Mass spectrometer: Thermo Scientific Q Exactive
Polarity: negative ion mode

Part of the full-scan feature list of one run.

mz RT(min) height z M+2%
116.929 1.64 2.2e6 - -
194.906 1.64 1.4e6 - -
172.958 1.64 1.2e6 - -
135.971 1.64 1.1e6 1 -
146.966 1.65 1.9e6 - -
180.088 1.70 4.9e6 1 -
122.025 1.70 1.0e6 - -
75.008 1.80 9.9e5 1 -
134.047 1.81 7.9e6 1 -
98.949 1.90 1.2e7 - -
100.946 1.91 3.8e6 - -
119.035 1.92 4.6e6 - -
325.184 1.97 2.0e6 1 5
339.199 1.97 1.1e6 1 4
106.041 1.98 1.9e6 - -
311.168 2.01 2.2e6 1 2
172.991 2.01 1.5e6 1 -
483.169 2.03 1.5e6 - -
305.215 2.04 1.5e6 1 5
291.200 2.05 5.8e6 1 5
314.975 2.06 9.6e5 1 9
277.184 2.07 1.4e7 1 4
126.905 2.11 4.1e6 - -
292.622 2.11 1.0e6 - -
291.614 2.11 1.0e6 2 -
286.622 2.13 1.7e6 2 -
279.614 2.16 2.5e6 2 -
303.109 2.16 1.2e6 2 -
248.080 2.18 2.2e6 2 -
246.007 2.26 1.6e6 1 5
327.233 2.28 3.2e7 1 3
295.609 2.28 1.2e7 2 -
106.041 2.28 2.3e6 1 -
592.225 2.28 1.1e6 1 8
294.601 2.28 1.2e6 - -
331.264 2.29 3.9e6 - -
153.981 2.30 1.4e6 - -
303.233 2.31 5.2e7 1 2
329.248 2.31 1.0e7 1 3
322.184 2.31 1.9e6 1 5
119.017 2.31 1.8e6 - -
307.264 2.31 1.6e6 1 -
73.029 2.31 1.1e6 - -
320.168 2.31 9.8e5 - -
301.217 2.32 1.6e7 - -
305.248 2.32 4.5e6 1 2
343.285 2.32 1.7e6 1 -
248.023 2.32 1.9e7 1 4
283.264 2.33 1.1e8 1 2
281.248 2.33 3.2e7 1 -
302.220 2.33 3.9e6 - -
110.976 2.33 3.0e6 - -
279.233 2.34 3.9e7 1 -
269.248 2.34 1.4e6 1 -
235.170 2.35 1.9e6 1 -
73.029 2.35 1.1e6 - -
388.155 2.35 9.9e5 1 -
106.041 2.36 3.0e6 - -
255.233 2.36 2.0e8 1 1
287.611 2.36 4.5e6 2 -
315.254 2.36 4.1e6 1 5
282.153 2.36 2.0e6 1 6
146.966 2.36 1.3e6 - -
253.217 2.37 4.7e6 1 -
447.134 2.37 3.9e6 1 4
277.217 2.37 1.4e6 1 -
286.603 2.37 9.6e5 2 -
241.217 2.37 1.5e6 1 -
280.137 2.38 1.0e6 1 -
288.619 2.40 7.4e6 2 -
227.201 2.40 4.6e6 1 2
299.201 2.40 1.8e6 1 -
195.139 2.41 2.1e6 1 -
192.082 2.42 1.6e6 2 -
297.243 2.42 1.1e6 1 -
695.311 2.44 5.2e6 1 8
185.074 2.44 1.4e6 2 -
253.123 2.44 1.1e6 1 -
242.122 2.45 3.0e6 - -
193.123 2.45 1.1e6 1 -
199.170 2.46 3.4e6 1 -
244.137 2.46 3.3e6 1 -
221.082 2.46 1.4e6 1 -
129.056 2.47 2.0e6 1 -
233.154 2.47 1.6e6 1 -
165.041 2.49 2.1e6 1 10
205.159 2.52 1.4e7 1 1
343.170 2.52 1.3e6 1 -
265.181 2.52 1.2e6 1 -
296.617 2.53 3.0e6 - -
106.041 2.53 3.0e6 - -
171.139 2.55 2.8e6 - -
155.108 2.55 1.9e6 1 -
138.020 2.55 1.2e6 - -
78.919 2.56 1.0e7 - -
135.971 2.56 1.1e6 - -
313.078 2.56 3.3e6 - -
420.296 2.56 2.4e6 1 -
270.618 2.57 1.2e6 2 -
115.040 2.57 9.7e5 - -
